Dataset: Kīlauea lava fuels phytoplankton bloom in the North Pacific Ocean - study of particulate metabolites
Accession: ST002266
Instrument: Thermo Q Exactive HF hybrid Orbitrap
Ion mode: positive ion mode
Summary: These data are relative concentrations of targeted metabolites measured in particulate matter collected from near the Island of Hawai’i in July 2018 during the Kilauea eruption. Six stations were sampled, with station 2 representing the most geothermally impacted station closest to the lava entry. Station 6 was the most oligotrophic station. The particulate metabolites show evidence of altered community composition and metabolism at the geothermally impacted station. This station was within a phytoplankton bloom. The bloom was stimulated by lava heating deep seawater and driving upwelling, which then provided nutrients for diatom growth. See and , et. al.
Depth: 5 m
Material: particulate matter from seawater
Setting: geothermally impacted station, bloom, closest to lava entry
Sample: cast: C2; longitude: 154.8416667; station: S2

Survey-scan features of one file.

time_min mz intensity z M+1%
4.77 111.5380 4.1e4 - -
4.77 561.3614 5.1e4 - -
4.78 111.0206 5.5e5 - -
4.78 539.3795 5.5e5 1 26
4.78 547.3330 1.1e5 1 36
4.78 289.1666 8.6e4 - -
4.78 640.8647 5.8e4 2 75
4.79 569.3147 6.3e4 - -
4.79 188.5635 1.8e5 - -
4.79 111.5221 5.0e4 - -
4.80 166.0801 1.8e5 - -
4.80 247.1743 7.4e4 - -
4.81 95.0496 8.1e5 - -
4.81 679.3301 3.7e4 - -
4.81 158.0029 6.9e5 - -
4.81 229.1638 2.7e5 1 15
4.81 94.5461 1.6e5 - -
4.83 222.6098 5.5e4 - -
4.83 111.5376 4.1e4 - -
4.83 329.1295 3.9e4 - -
4.84 156.9906 2.5e5 - -
4.84 111.0206 5.8e5 - -
4.84 111.5220 3.9e4 - -
4.85 95.0496 7.7e5 - -
4.86 578.3388 9.3e4 1 32
4.86 357.2359 3.9e4 - -
4.86 99.0141 4.7e4 - -
4.87 111.5379 3.8e4 - -
4.88 619.4033 1.1e5 1 31
4.88 102.0410 6.1e4 - -
4.88 326.1739 5.0e4 - -
4.88 119.0857 4.0e4 - -
4.89 318.1877 2.8e5 2 39
4.90 184.0030 1.3e5 - -
4.91 548.2721 7.2e5 1 24
4.91 570.2539 6.2e4 - -
4.92 111.0206 5.9e5 - -
4.92 293.6129 8.7e4 - -
4.92 141.0910 4.7e4 - -
4.92 134.0903 4.0e5 - -
4.92 212.1646 6.0e4 - -
4.92 183.1111 5.2e4 - -
4.93 260.0014 1.9e5 - -
4.93 111.5220 4.8e4 - -
4.93 111.0206 5.7e5 - -
4.93 183.1146 5.0e4 - -
4.94 307.0875 5.3e4 - -
4.95 99.0140 6.0e4 - -
4.95 95.0497 7.1e5 - -
4.95 198.1286 6.5e4 - -
4.95 292.0921 5.2e4 - -
4.95 266.0612 4.7e4 - -
4.96 151.0547 8.4e5 2 18
4.96 306.0810 4.8e5 1 12
4.96 265.0545 3.6e5 1 7
4.96 301.1021 2.0e5 - -
4.96 160.0600 1.7e5 - -
4.96 122.0889 1.1e5 - -
4.96 342.1288 1.0e5 - -
4.96 163.5792 9.5e4 - -
4.96 440.1704 7.0e4 1 48
4.96 277.0558 6.6e4 - -
4.96 152.0712 5.6e4 - -
4.96 285.1245 5.1e4 - -
4.96 283.0650 4.8e4 - -
4.96 111.5220 4.6e4 - -
4.96 318.0342 4.4e4 - -
4.96 151.0915 1.9e5 1 13
4.96 296.0523 1.9e5 - -
4.96 172.0694 1.2e5 - -
4.96 151.5563 1.2e5 2 21
4.96 171.0648 8.6e4 - -
4.96 298.0493 6.7e4 - -
4.96 132.0778 6.3e4 - -
4.96 237.0825 5.6e4 - -
4.96 333.1187 5.5e4 - -
4.96 390.0336 5.1e4 - -
4.96 203.0840 4.8e4 - -
4.96 226.1598 4.8e4 - -
4.96 102.0420 4.2e4 - -
4.96 137.1122 4.2e4 - -
4.96 358.0430 4.0e4 - -
4.97 180.0958 8.6e5 - -
4.97 156.9907 2.5e5 - -
4.97 317.0746 9.0e4 - -
4.97 150.5516 7.9e4 - -
4.97 380.0250 4.8e4 - -
4.97 290.1033 3.8e4 - -
4.97 158.9861 1.1e5 - -
4.97 280.0747 3.9e4 - -
4.97 143.0660 3.9e4 - -
4.99 705.3857 5.5e4 2 69
4.99 463.2165 4.2e4 3 90
4.99 99.0140 3.9e4 - -
4.99 595.4056 3.1e5 1 38
4.99 317.1798 7.2e4 - -
5.00 95.0496 6.8e5 - -
5.00 102.0418 5.6e4 - -
5.00 111.5379 4.6e4 - -
5.00 144.9957 3.9e4 - -
5.01 111.0206 5.4e5 - -
5.01 222.6107 5.6e4 - -
5.01 591.3588 4.8e4 - -
5.01 608.3855 4.9e5 1 27
5.02 379.2489 5.1e4 - -
5.02 550.3258 2.3e5 1 29
5.03 123.0458 8.7e4 - -
5.03 99.0140 4.4e4 - -
5.04 111.0206 5.3e5 - -
5.04 95.0496 6.9e5 - -
5.04 94.5458 1.3e5 - -
5.04 102.0413 6.2e4 - -
5.04 111.5221 5.7e4 - -
5.04 144.9946 3.9e4 - -
5.06 188.5635 1.9e5 - -
5.06 309.2272 6.2e4 - -
5.07 222.6118 4.2e4 - -
5.07 99.0140 4.1e4 - -
5.08 149.0234 2.8e5 - -
5.08 102.0411 5.4e4 - -
5.08 102.0275 4.9e4 - -
5.09 622.3647 6.7e4 - -
5.11 249.1537 4.9e4 - -
5.13 245.1385 1.4e5 - -
5.13 227.1278 7.0e4 - -
5.13 167.9821 5.0e4 - -
5.13 280.1755 4.0e4 - -
5.14 156.9907 2.4e5 - -
5.15 189.1122 8.2e4 - -
5.15 195.0814 9.3e4 - -
5.15 175.5730 8.4e4 - -
5.15 171.1016 7.1e4 - -
5.15 211.0942 4.5e4 - -
5.16 94.5461 1.4e5 - -
5.16 268.0857 1.3e5 - -
5.16 309.1122 1.1e5 - -
5.16 221.0598 8.8e4 - -
5.17 155.0597 1.2e5 - -
5.17 471.3545 9.9e4 1 30
5.17 344.2068 5.0e4 - -
5.17 401.2622 4.0e4 - -
5.18 236.1808 4.9e4 - -
5.19 95.0497 5.9e5 - -
5.19 156.9907 2.5e5 - -
5.19 188.5634 1.5e5 - -
5.19 326.7094 6.8e4 - -
5.19 183.9886 6.0e4 - -
5.20 652.4120 2.1e5 1 33
5.20 335.2227 9.7e4 2 35
5.20 318.1963 4.5e4 - -
5.20 120.0238 2.8e5 - -
5.21 94.5465 1.4e5 - -
5.23 551.3795 1.3e5 1 34
5.23 362.2174 3.8e4 - -
5.23 594.3520 1.8e5 1 29
5.24 318.1912 7.2e4 - -
5.24 111.5222 5.2e4 - -
5.24 334.1862 6.2e4 - -
5.25 95.0497 5.5e5 - -
5.25 378.2124 4.0e4 - -
5.25 350.1811 3.9e4 - -
5.27 158.0029 6.7e5 - -
5.28 666.3913 4.1e4 - -
5.28 418.1765 9.1e4 - -
5.30 252.0908 4.3e4 - -
5.30 111.5215 4.3e4 - -
5.31 156.9907 2.3e5 - -
5.31 184.1333 1.0e5 - -
5.32 95.0497 6.5e5 - -
5.32 94.5464 1.3e5 - -
5.32 123.0458 1.0e5 - -
5.32 202.1438 7.8e4 - -
5.33 149.0234 3.0e5 - -
5.33 188.5635 1.9e5 2 11
5.33 193.1224 3.7e4 - -
5.33 102.0276 6.8e4 - -
5.33 102.0411 5.1e4 - -
5.33 151.0914 3.8e4 - -
5.34 111.0206 5.5e5 - -
5.34 603.4108 1.9e5 1 33
5.34 621.4213 9.3e4 1 43
5.34 339.1930 8.7e4 2 41
5.34 491.3219 7.1e4 - -
5.34 150.0852 1.2e5 - -
5.35 233.0785 1.9e5 - -
5.35 149.0598 3.3e5 1 11
5.35 156.9907 2.5e5 - -
5.35 211.0966 1.0e5 - -
5.35 105.0339 5.1e4 - -
5.36 111.0206 5.3e5 - -
5.36 292.2308 8.5e4 - -
5.36 222.6105 5.2e4 - -
5.37 357.2358 1.3e5 2 37
5.37 343.2117 6.2e4 - -
5.37 348.7226 7.4e4 2 51
5.37 696.4380 6.1e4 1 54
5.37 292.7325 5.3e4 - -
5.37 340.2093 4.1e4 - -
5.38 157.0858 3.7e4 - -
5.39 188.5635 1.9e5 - -
